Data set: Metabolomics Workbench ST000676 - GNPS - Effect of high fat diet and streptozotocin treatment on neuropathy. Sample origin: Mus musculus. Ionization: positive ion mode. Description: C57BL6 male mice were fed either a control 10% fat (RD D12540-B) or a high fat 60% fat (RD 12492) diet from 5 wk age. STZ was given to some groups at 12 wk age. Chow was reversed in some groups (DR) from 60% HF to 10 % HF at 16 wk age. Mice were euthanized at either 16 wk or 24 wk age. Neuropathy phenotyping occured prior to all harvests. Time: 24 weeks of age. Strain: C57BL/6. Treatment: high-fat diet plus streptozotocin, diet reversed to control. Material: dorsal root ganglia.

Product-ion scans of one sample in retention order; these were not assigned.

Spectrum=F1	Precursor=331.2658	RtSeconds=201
Ion m/z|relative abundance [%]
331.2640|100
290.3015|48
314.1460|46
149.0201|18
150.0262|18
149.0540|18
91.0575|16
121.0263|12
313.2606|10
149.0640|10
$$$$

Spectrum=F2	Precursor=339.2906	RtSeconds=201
Ion m/z|relative abundance [%]
339.2878|100
256.9604|10
321.3110|10
283.1745|7
158.9947|6
59.0634|5
102.1259|5
256.1703|4
298.3137|4
296.2945|4
$$$$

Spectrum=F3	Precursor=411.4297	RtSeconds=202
Ion m/z|relative abundance [%]
411.4301|100
140.1412|10
173.1645|10
169.1682|6
355.2197|6
301.1588|5
323.3438|4
351.3083|4
310.2998|4
394.3015|4
$$$$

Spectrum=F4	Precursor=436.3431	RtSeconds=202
Ion m/z|relative abundance [%]
436.3463|100
391.2837|51
149.0240|44
377.1271|14
418.3461|10
279.1588|8
419.3788|7
167.0352|6
217.0531|6
419.3116|5
$$$$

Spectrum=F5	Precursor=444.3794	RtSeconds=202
Ion m/z|relative abundance [%]
444.3824|100
59.0623|22
427.3215|8
427.3927|8
324.2342|6
309.2068|5
395.3156|4
310.2134|4
427.3715|3
409.3517|3
$$$$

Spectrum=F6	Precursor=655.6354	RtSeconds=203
Ion m/z|relative abundance [%]
270.3152|100
655.6365|63
638.3401|53
638.2938|7
638.3932|4
376.3150|2
271.3126|2
$$$$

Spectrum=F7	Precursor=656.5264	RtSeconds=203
Ion m/z|relative abundance [%]
656.5285|100
270.3149|67
271.3205|35
639.3315|22
639.5248|15
639.3654|10
639.3018|7
638.4972|5
301.1515|3
312.3788|2
$$$$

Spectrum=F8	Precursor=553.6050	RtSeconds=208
Ion m/z|relative abundance [%]
270.3156|100
553.6049|23
$$$$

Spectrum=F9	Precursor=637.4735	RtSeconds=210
Ion m/z|relative abundance [%]
637.4727|100
628.9541|18
340.3588|13
341.3416|3
270.3174|3
133.0862|3
89.0623|2
177.1131|2
271.3179|2
496.4141|2
$$$$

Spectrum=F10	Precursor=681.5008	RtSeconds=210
Ion m/z|relative abundance [%]
664.4579|100
608.3914|19
552.3379|12
608.3765|12
496.2699|10
299.3262|5
621.3255|4
384.3567|4
298.3092|3
440.2011|3
$$$$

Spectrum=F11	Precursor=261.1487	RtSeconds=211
Ion m/z|relative abundance [%]
98.9761|100
99.9788|40
261.1454|33
201.0583|31
163.1232|22
160.0301|22
201.0263|21
158.9933|17
160.0087|11
139.9998|10
$$$$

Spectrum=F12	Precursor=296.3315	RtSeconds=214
Ion m/z|relative abundance [%]
296.3320|100
149.0231|75
279.1599|17
205.0857|15
121.0280|2
97.1008|2
$$$$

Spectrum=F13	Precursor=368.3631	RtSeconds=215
Ion m/z|relative abundance [%]
368.3646|100
59.0626|53
310.3099|25
350.3706|10
88.1114|7
308.3362|7
350.3470|6
71.0619|6
89.1172|5
351.3231|3
$$$$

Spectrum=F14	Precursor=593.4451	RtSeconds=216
Ion m/z|relative abundance [%]
296.3313|100
284.2948|71
593.4430|59
310.3105|24
298.3116|15
584.9291|12
284.3316|4
296.2953|4
177.1123|2
$$$$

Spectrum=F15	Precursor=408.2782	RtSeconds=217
Ion m/z|relative abundance [%]
149.0227|100
391.2854|56
408.2836|31
348.2596|16
167.0347|13
279.1589|9
351.3477|3
71.0869|3
111.0920|2
261.1508|2
$$$$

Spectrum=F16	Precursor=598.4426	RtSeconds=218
Ion m/z|relative abundance [%]
301.1400|100
598.4434|27
300.3157|13
299.3148|12
320.2976|6
298.3092|4
301.3140|2
301.3244|2
$$$$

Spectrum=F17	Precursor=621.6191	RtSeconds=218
Ion m/z|relative abundance [%]
311.3137|100
621.6218|83
310.3106|53
312.3186|53
324.3271|15
312.3675|11
294.2849|10
298.3101|7
276.2787|6
293.2880|6
$$$$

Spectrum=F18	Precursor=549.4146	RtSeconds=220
Ion m/z|relative abundance [%]
549.4164|100
540.9064|27
270.3154|22
271.3179|21
489.2540|18
271.2823|6
133.0862|6
317.1138|5
270.2774|4
177.1123|4
$$$$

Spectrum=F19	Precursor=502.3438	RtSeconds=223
Ion m/z|relative abundance [%]
502.3469|100
457.2887|98
401.2233|85
345.1683|12
485.3525|10
289.1055|4
209.1229|4
401.3607|4
419.3469|4
335.2667|3
$$$$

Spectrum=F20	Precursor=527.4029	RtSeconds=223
Ion m/z|relative abundance [%]
527.4007|100
518.8891|29
133.0865|7
71.0621|7
177.1105|6
221.1386|4
384.2210|4
341.3480|3
503.3169|3
265.1587|3
$$$$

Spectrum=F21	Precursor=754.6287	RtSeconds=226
Ion m/z|relative abundance [%]
754.6237|100
298.3462|36
298.3109|16
457.2857|12
401.2237|6
297.3333|2
458.2905|2
296.3335|2
459.2975|1
345.1589|1
$$$$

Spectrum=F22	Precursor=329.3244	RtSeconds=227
Ion m/z|relative abundance [%]
312.3239|100
98.9839|70
312.3110|69
329.3233|65
311.3467|52
174.9921|45
270.2771|21
251.0035|20
107.0483|19
252.9947|19
$$$$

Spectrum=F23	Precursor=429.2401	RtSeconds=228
Ion m/z|relative abundance [%]
429.2422|100
412.3647|7
132.1348|2
394.3699|2
411.3651|2
383.3630|2
368.9617|2
383.3257|1
59.0659|1
118.1201|1
$$$$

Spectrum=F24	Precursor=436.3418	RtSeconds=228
Ion m/z|relative abundance [%]
436.3445|100
391.2846|44
149.0227|39
167.0373|9
279.1628|7
401.3091|5
419.3945|5
261.1501|4
419.3653|3
401.3405|3
$$$$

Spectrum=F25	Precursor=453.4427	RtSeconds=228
Ion m/z|relative abundance [%]
453.4472|100
59.0632|36
413.2796|16
393.3568|16
418.3798|5
88.1147|4
393.3106|3
436.3764|2
380.3373|2
102.1278|2
$$$$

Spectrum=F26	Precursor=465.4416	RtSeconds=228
Ion m/z|relative abundance [%]
465.4481|100
74.0976|8
140.1459|7
378.3388|6
405.2211|5
185.1645|5
447.4032|4
352.3265|3
301.1381|3
58.0687|3
$$$$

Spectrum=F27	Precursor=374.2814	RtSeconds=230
Ion m/z|relative abundance [%]
374.2850|100
325.3080|5
357.3085|5
339.2881|4
310.3074|4
357.2901|3
127.1038|3
88.1131|3
357.2674|2
339.3081|1
$$$$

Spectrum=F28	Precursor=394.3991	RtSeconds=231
Ion m/z|relative abundance [%]
59.0628|100
377.2637|25
151.0267|25
150.0258|18
149.0222|16
281.1620|7
169.0392|6
152.0277|6
229.9192|5
377.3185|4
$$$$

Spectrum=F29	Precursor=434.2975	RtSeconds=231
Ion m/z|relative abundance [%]
374.2753|100
434.2918|94
417.3431|22
416.3759|22
399.3287|18
417.2197|12
372.2511|9
374.2469|9
255.1447|8
393.2935|7
$$$$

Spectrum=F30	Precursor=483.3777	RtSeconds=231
Ion m/z|relative abundance [%]
474.8648|100
466.3546|37
465.4556|35
425.4244|17
177.1102|12
59.0627|11
133.0898|11
88.1069|10
199.1287|9
102.0681|8
$$$$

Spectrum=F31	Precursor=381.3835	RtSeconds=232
Ion m/z|relative abundance [%]
102.1272|100
381.3817|73
103.1319|58
172.9522|26
363.2725|26
260.9560|23
363.3305|15
103.0890|12
111.0420|10
321.2263|9
$$$$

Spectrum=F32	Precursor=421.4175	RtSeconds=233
Ion m/z|relative abundance [%]
421.4173|100
364.3568|27
308.2907|8
361.1519|6
404.3671|6
403.3596|5
376.2524|5
257.0005|4
334.3176|4
363.3413|4
$$$$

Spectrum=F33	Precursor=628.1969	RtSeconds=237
Ion m/z|relative abundance [%]
371.1011|100
628.1969|94
355.0702|79
445.1256|34
284.3294|28
281.0534|25
341.0197|22
223.0611|19
266.9984|17
429.0904|17
$$$$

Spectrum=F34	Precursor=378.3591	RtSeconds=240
Ion m/z|relative abundance [%]
284.3320|100
378.3608|71
59.0635|16
254.2856|15
333.3072|9
256.9619|8
325.2370|6
361.3128|5
308.1706|4
257.9664|4
$$$$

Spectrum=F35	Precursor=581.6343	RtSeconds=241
Ion m/z|relative abundance [%]
284.3311|100
581.6326|14
184.0724|3
298.3123|2
$$$$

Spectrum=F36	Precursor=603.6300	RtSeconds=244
Ion m/z|relative abundance [%]
284.3319|100
603.6316|38
285.3354|3
$$$$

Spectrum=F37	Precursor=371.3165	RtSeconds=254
Ion m/z|relative abundance [%]
371.3206|100
129.0544|75
353.3987|44
147.0651|24
111.0439|24
259.1892|23
241.1807|21
312.3266|16
354.3482|16
101.0607|14
$$$$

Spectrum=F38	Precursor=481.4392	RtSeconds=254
Ion m/z|relative abundance [%]
425.3703|100
284.3321|70
285.3354|58
421.3642|50
464.3906|45
459.3454|45
463.4626|37
140.1447|37
463.4799|30
459.3323|30
$$$$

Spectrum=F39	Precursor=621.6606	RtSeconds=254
Ion m/z|relative abundance [%]
284.3313|100
338.3448|76
621.6591|25
604.4562|9
285.3362|8
526.2169|4
286.3456|4
619.6082|3
586.4550|3
343.3728|3
$$$$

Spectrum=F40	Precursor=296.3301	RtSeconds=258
Ion m/z|relative abundance [%]
149.0231|100
279.1592|17
205.0855|15
296.3323|9
121.0275|4
$$$$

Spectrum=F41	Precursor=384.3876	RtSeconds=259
Ion m/z|relative abundance [%]
367.3564|100
328.3196|70
310.3116|63
366.3754|49
366.4002|39
302.1422|37
328.3620|21
296.2958|17
59.0626|16
324.3265|15
$$$$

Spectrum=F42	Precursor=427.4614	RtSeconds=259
Ion m/z|relative abundance [%]
340.3570|100
427.4638|60
88.1133|35
256.2617|9
410.2748|8
410.3709|7
409.4199|7
346.3625|6
59.0634|4
336.3322|4
$$$$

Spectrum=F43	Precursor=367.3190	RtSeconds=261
Ion m/z|relative abundance [%]
88.1129|100
367.3185|92
89.1162|35
349.3269|9
322.3122|9
297.3292|3
163.1504|3
339.3475|3
$$$$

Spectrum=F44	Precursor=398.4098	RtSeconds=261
Ion m/z|relative abundance [%]
398.4076|100
340.3609|38
380.3854|31
59.0631|25
381.3564|20
381.3818|18
363.3647|9
339.3330|7
342.3346|7
128.0684|5
$$$$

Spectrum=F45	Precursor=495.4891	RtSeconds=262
Ion m/z|relative abundance [%]
495.4890|100
477.4805|27
413.2647|15
478.4661|6
460.4501|3
434.4753|2
308.3272|2
477.2267|2
434.4590|2
208.1684|1
$$$$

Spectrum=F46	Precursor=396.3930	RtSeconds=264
Ion m/z|relative abundance [%]
396.3885|100
338.3432|26
59.0623|21
326.3422|15
379.3543|7
336.3571|6
378.3785|5
254.2811|4
270.3201|3
354.3395|2
$$$$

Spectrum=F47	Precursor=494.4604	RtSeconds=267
Ion m/z|relative abundance [%]
476.2305|100
436.3152|98
360.3278|62
376.2949|47
436.4099|44
476.4535|26
338.3403|24
407.3686|24
459.3661|22
453.3056|21
$$$$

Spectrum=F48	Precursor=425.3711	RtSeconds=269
Ion m/z|relative abundance [%]
425.3713|100
88.1126|84
348.3292|13
352.3562|8
338.3461|8
348.3185|4
88.0733|4
407.3788|4
350.3300|3
270.3231|3
$$$$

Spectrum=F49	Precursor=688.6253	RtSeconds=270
Ion m/z|relative abundance [%]
298.3473|100
688.6274|60
350.3441|9
351.3439|8
270.3219|4
671.4984|3
653.4836|3
$$$$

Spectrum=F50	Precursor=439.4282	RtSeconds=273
Ion m/z|relative abundance [%]
439.4251|100
102.0912|87
338.3392|32
352.3567|12
102.1276|9
422.3883|7
303.3102|5
60.0468|4
376.2948|4
398.3047|4
$$$$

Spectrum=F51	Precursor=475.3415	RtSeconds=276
Ion m/z|relative abundance [%]
363.2005|100
419.2634|93
362.1967|66
418.2606|28
306.1337|25
307.1368|25
250.0698|14
361.1941|11
251.0749|9
249.0674|8
$$$$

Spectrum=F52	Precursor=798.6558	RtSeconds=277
Ion m/z|relative abundance [%]
326.3426|100
798.6548|87
473.3191|20
417.2554|8
361.1941|5
$$$$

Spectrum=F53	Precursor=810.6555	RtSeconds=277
Ion m/z|relative abundance [%]
473.3192|100
810.6583|45
417.2554|29
361.1938|17
338.3778|5
338.3454|3
305.1297|2
$$$$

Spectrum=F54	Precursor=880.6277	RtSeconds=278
Ion m/z|relative abundance [%]
473.3193|100
695.5029|30
490.3480|25
880.6245|12
417.2576|11
361.1938|5
$$$$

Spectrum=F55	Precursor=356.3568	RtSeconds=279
Ion m/z|relative abundance [%]
339.3464|100
356.3559|69
322.3194|12
338.3416|10
59.0627|6
304.3069|5
254.2898|4
298.3087|4
$$$$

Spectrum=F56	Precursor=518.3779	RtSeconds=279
Ion m/z|relative abundance [%]
518.3761|100
473.3183|89
361.1935|52
417.2568|39
305.1293|11
249.0686|4
360.3326|2
$$$$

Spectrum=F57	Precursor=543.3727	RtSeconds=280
Ion m/z|relative abundance [%]
543.3772|100
71.0615|29
508.3298|3
69.0449|2
525.4506|2
$$$$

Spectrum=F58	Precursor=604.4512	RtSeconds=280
Ion m/z|relative abundance [%]
326.3423|100
604.4493|97
132.1380|65
326.3782|13
279.1571|7
587.4193|6
149.0269|5
132.1105|4
115.0851|4
279.0945|3
$$$$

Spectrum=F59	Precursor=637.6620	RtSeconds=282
Ion m/z|relative abundance [%]
621.3094|100
326.3413|48
637.6644|22
300.3271|18
509.1869|15
565.2499|13
326.3780|7
299.3173|6
298.3087|6
620.4958|5
$$$$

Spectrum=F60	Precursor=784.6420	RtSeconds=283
Ion m/z|relative abundance [%]
473.3182|100
784.6407|79
417.2552|32
361.1926|17
305.1230|2
312.3705|2
312.3209|2
$$$$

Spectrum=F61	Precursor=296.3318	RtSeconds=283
Ion m/z|relative abundance [%]
149.0231|100
296.3325|30
279.1590|23
205.0860|19
121.0276|3
$$$$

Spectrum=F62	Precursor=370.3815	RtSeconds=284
Ion m/z|relative abundance [%]
59.0624|100
282.3144|77
312.3300|45
352.3954|35
353.3390|28
352.3567|21
317.3215|17
123.1146|9
353.3089|8
298.3120|8
$$$$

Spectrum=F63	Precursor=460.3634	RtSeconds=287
Ion m/z|relative abundance [%]
460.3696|100
383.3166|80
348.1771|25
159.0638|23
404.2530|10
443.4096|9
372.3468|7
443.3893|7
425.3739|7
347.1843|7
$$$$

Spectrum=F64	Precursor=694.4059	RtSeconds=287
Ion m/z|relative abundance [%]
579.5356|100
694.4049|33
677.5172|2
$$$$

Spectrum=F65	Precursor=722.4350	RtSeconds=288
Ion m/z|relative abundance [%]
722.4294|100
621.3162|17
102.1268|12
607.5446|5
509.1851|4
705.5055|3
705.4443|3
705.4826|3
291.2354|3
397.2839|2
$$$$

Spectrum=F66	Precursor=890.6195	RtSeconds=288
Ion m/z|relative abundance [%]
890.6235|100
270.3155|80
830.4239|4
814.5864|3
803.5645|3
506.2509|3
872.5190|2
195.0048|2
$$$$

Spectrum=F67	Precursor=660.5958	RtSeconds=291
Ion m/z|relative abundance [%]
270.3152|100
184.0734|25
660.5881|20
382.4008|5
382.4388|3
$$$$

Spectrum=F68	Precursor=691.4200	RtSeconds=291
Ion m/z|relative abundance [%]
413.2641|100
184.0714|38
691.4205|36
301.1422|23
300.3238|7
301.3356|5
$$$$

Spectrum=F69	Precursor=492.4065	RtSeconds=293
Ion m/z|relative abundance [%]
492.4088|100
102.1276|84
475.3229|29
362.1966|9
363.1866|9
419.2505|9
418.2708|5
391.3059|4
149.0234|3
251.0432|3
$$$$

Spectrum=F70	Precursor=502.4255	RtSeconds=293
Ion m/z|relative abundance [%]
502.4300|100
484.4178|36
485.3471|16
338.3452|7
359.2195|5
191.1076|3
322.3406|3
149.0622|3
442.1801|3
201.1246|3
$$$$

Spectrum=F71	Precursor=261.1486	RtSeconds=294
Ion m/z|relative abundance [%]
98.9765|100
140.0030|79
160.0361|58
99.9862|50
261.1515|41
141.0062|40
242.9798|39
160.0136|32
135.0756|29
59.0632|26
$$$$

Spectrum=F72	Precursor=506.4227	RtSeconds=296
Ion m/z|relative abundance [%]
489.3411|100
377.2147|31
433.2769|27
506.4193|27
376.2088|17
88.1120|15
432.2732|13
320.1451|7
488.3355|5
321.1481|4
$$$$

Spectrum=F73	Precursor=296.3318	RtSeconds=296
Ion m/z|relative abundance [%]
149.0228|100
296.3313|30
279.1584|17
205.0852|16
121.0280|4
$$$$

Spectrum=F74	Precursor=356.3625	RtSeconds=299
Ion m/z|relative abundance [%]
310.3486|100
339.3382|87
59.0629|68
338.3474|50
338.3782|41
300.2916|22
282.3137|18
303.3080|9
321.3337|7
298.3076|6
$$$$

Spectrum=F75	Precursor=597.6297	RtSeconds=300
Ion m/z|relative abundance [%]
298.3108|100
300.3260|51
597.6276|39
$$$$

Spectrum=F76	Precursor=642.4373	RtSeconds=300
Ion m/z|relative abundance [%]
625.4140|100
642.4469|61
300.3273|36
625.3834|13
105.0709|11
505.3383|8
385.3001|5
301.3347|3
507.4225|3
313.2795|2
$$$$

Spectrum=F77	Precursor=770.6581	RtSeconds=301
Ion m/z|relative abundance [%]
770.6576|100
284.3307|57
300.3246|11
380.4376|6
460.2615|3
298.3146|2
366.4214|2
$$$$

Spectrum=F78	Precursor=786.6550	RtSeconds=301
Ion m/z|relative abundance [%]
786.6553|100
487.3357|46
300.3269|31
431.2712|17
375.2101|9
319.1482|1
$$$$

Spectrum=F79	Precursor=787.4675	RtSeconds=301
Ion m/z|relative abundance [%]
488.3365|100
300.3257|69
487.3334|67
301.3289|43
509.3159|34
432.2752|31
431.2729|28
375.2094|20
787.4700|15
376.2134|12
$$$$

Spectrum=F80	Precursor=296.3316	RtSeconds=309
Ion m/z|relative abundance [%]
149.0231|100
296.3317|40
279.1609|20
205.0862|18
121.0281|3
$$$$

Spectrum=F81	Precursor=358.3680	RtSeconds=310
Ion m/z|relative abundance [%]
340.3845|100
341.0956|19
341.3594|12
272.2946|9
254.2838|7
256.3038|7
256.9670|4
338.3772|4
340.3203|3
339.3878|2
$$$$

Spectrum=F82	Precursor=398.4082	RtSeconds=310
Ion m/z|relative abundance [%]
380.4263|100
380.3858|13
324.3619|12
59.0636|12
381.3760|11
363.3705|9
298.3129|6
366.3715|5
310.3194|5
340.3616|4
$$$$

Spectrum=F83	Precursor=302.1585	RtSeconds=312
Ion m/z|relative abundance [%]
285.2782|100
88.1111|41
285.1734|31
249.1868|29
285.1389|27
267.2415|26
132.0795|23
133.1024|18
284.3279|18
267.2217|17
$$$$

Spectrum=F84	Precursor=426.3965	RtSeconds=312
Ion m/z|relative abundance [%]
426.3986|100
368.3884|76
59.0627|37
284.2982|14
408.3895|13
338.3764|8
338.3430|7
409.3988|7
296.3295|6
282.3165|6
$$$$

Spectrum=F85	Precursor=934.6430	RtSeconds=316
Ion m/z|relative abundance [%]
934.6408|100
749.4302|19
693.3692|13
527.3018|11
637.2971|8
731.4163|7
581.2402|6
805.4903|6
675.3569|6
619.2873|5
$$$$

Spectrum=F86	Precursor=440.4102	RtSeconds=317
Ion m/z|relative abundance [%]
440.4141|100
340.3221|10
382.3968|7
283.2618|5
423.4313|5
312.3563|3
423.3984|3
422.4353|2
180.9749|2
59.0617|2
$$$$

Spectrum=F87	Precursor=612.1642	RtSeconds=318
Ion m/z|relative abundance [%]
612.1627|100
355.0684|71
281.0512|67
297.0801|44
223.0634|26
595.1281|23
312.3637|12
207.0300|12
299.0753|8
373.0809|6
$$$$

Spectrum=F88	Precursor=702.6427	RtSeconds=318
Ion m/z|relative abundance [%]
312.3629|100
184.0727|28
185.0751|5
$$$$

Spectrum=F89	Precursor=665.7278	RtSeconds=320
Ion m/z|relative abundance [%]
312.3639|100
665.7229|53
313.3698|43
326.3431|31
326.3775|14
314.3730|13
300.3235|10
340.3553|7
550.5051|7
353.3552|4
$$$$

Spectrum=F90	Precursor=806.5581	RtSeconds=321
Ion m/z|relative abundance [%]
806.5635|100
312.3636|21
661.4745|11
184.0727|11
313.3658|9
621.4988|5
724.5450|5
708.6041|4
208.0018|3
708.5635|3
$$$$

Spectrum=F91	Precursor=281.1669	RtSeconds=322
Ion m/z|relative abundance [%]
151.0276|100
150.0257|84
149.0221|56
281.1643|26
207.0919|20
206.0879|10
123.0334|5
205.0851|4
121.0284|3
122.0330|3
$$$$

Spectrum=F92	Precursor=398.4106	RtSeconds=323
Ion m/z|relative abundance [%]
356.3531|100
282.3152|71
340.3565|53
380.3516|47
380.4285|42
59.0632|30
380.4042|12
324.3452|9
338.3428|8
338.3720|6
$$$$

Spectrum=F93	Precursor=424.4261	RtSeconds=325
Ion m/z|relative abundance [%]
424.4207|100
59.0620|24
322.3086|15
282.3170|9
407.3965|9
364.3934|8
312.3633|5
407.3849|5
406.4070|5
336.3309|4
$$$$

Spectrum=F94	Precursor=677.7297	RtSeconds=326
Ion m/z|relative abundance [%]
312.3614|100
184.0727|31
677.7278|11
312.3210|2
313.3633|2
340.3600|2
$$$$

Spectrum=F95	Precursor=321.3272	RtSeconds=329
Ion m/z|relative abundance [%]
321.3297|100
279.2153|5
149.0227|5
219.1809|5
69.0469|2
163.0941|2
238.1232|2
279.2318|1
152.1046|1
$$$$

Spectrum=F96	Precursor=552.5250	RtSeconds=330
Ion m/z|relative abundance [%]
552.5220|100
494.4835|36
534.5233|13
535.5009|10
535.4721|8
499.4722|7
312.3592|7
494.4431|7
517.4881|5
326.3600|4
$$$$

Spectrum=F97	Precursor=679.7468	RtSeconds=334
Ion m/z|relative abundance [%]
354.3734|100
679.7425|31
326.3776|24
312.3612|3
$$$$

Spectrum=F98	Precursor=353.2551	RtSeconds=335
Ion m/z|relative abundance [%]
336.3481|100
312.3205|84
312.3335|66
353.2545|46
335.1806|30
55.0561|24
71.0903|24
198.1274|23
111.1213|19
74.0963|19
$$$$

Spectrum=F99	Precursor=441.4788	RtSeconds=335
Ion m/z|relative abundance [%]
88.1132|100
441.4731|84
354.3746|23
340.3588|6
383.4097|2
424.4189|2
$$$$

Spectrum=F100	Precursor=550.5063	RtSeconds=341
Ion m/z|relative abundance [%]
477.3044|100
550.5081|76
421.2387|31
533.4810|30
476.3032|30
365.1797|28
420.2369|18
364.1746|18
308.1168|17
363.1664|9
$$$$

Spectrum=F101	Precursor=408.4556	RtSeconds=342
Ion m/z|relative abundance [%]
149.0223|100
408.4563|83
391.2856|41
167.0333|10
279.1566|10
71.0873|4
282.3230|4
391.3407|2
261.1431|2
352.3907|2
$$$$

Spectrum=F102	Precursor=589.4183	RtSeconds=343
Ion m/z|relative abundance [%]
589.4179|100
533.3512|21
59.0628|9
298.3441|2
299.3417|1
533.3936|1
531.4417|1
$$$$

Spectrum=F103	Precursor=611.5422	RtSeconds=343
Ion m/z|relative abundance [%]
611.5386|100
499.2419|12
299.3495|12
555.3015|10
298.3477|8
443.1750|4
298.3639|2
387.1220|2
594.5390|1
313.3257|1
$$$$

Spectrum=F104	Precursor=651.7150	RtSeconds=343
Ion m/z|relative abundance [%]
298.3468|100
651.7137|11
$$$$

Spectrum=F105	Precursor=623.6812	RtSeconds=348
Ion m/z|relative abundance [%]
298.3473|100
623.6765|7
605.4422|6
$$$$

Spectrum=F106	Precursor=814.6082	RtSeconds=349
Ion m/z|relative abundance [%]
756.5566|100
673.5095|20
814.6058|18
629.5500|13
184.0725|12
672.5041|3
628.5395|3
$$$$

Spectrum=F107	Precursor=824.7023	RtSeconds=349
Ion m/z|relative abundance [%]
298.3471|100
824.7062|98
639.5399|15
726.5596|9
625.5265|3
577.5214|3
766.5721|2
$$$$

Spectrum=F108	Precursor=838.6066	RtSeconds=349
Ion m/z|relative abundance [%]
653.5479|100
780.5544|18
652.5395|12
651.5380|7
$$$$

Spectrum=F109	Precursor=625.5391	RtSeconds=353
Ion m/z|relative abundance [%]
299.3473|100
298.3470|98
590.4904|63
339.2903|45
552.5859|30
313.2770|15
608.5088|14
327.2584|14
328.3523|13
300.3452|12
$$$$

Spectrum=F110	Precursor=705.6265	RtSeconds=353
Ion m/z|relative abundance [%]
184.0732|100
185.0763|40
186.0778|18
687.5692|7
124.9998|3
703.3304|3
$$$$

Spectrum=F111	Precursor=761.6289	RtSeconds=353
Ion m/z|relative abundance [%]
703.5777|100
184.0726|30
576.5085|4
577.5164|2
$$$$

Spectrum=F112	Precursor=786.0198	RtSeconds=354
Ion m/z|relative abundance [%]
601.5146|100
184.0756|23
298.3471|17
262.0540|9
185.0733|8
600.5023|7
186.0804|6
726.5471|6
578.5223|5
783.1268|5
$$$$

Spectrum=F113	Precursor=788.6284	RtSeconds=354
Ion m/z|relative abundance [%]
603.5341|100
647.5038|11
352.2851|4
339.2901|4
265.2525|3
$$$$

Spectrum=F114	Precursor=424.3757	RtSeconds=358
Ion m/z|relative abundance [%]
424.3797|100
282.3174|37
364.3598|10
406.4022|7
338.3381|3
406.4301|2
312.3281|2
336.3508|2
$$$$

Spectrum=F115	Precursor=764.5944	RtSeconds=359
Ion m/z|relative abundance [%]
623.5044|100
706.5402|55
579.5270|11
337.2750|11
184.0735|9
578.5214|2
$$$$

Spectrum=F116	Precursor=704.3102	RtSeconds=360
Ion m/z|relative abundance [%]
184.0732|100
185.0759|16
686.5753|4
124.9985|2
$$$$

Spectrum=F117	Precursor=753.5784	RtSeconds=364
Ion m/z|relative abundance [%]
753.5817|100
612.5015|30
570.5321|22
751.5653|17
751.6137|13
736.5675|12
695.4461|12
627.5405|11
612.5493|8
612.5318|7
$$$$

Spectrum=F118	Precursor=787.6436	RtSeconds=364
Ion m/z|relative abundance [%]
602.5179|100
729.5893|85
603.5353|83
184.0744|37
727.5625|25
646.5168|20
397.4236|20
396.4207|15
727.5934|12
397.4521|10
$$$$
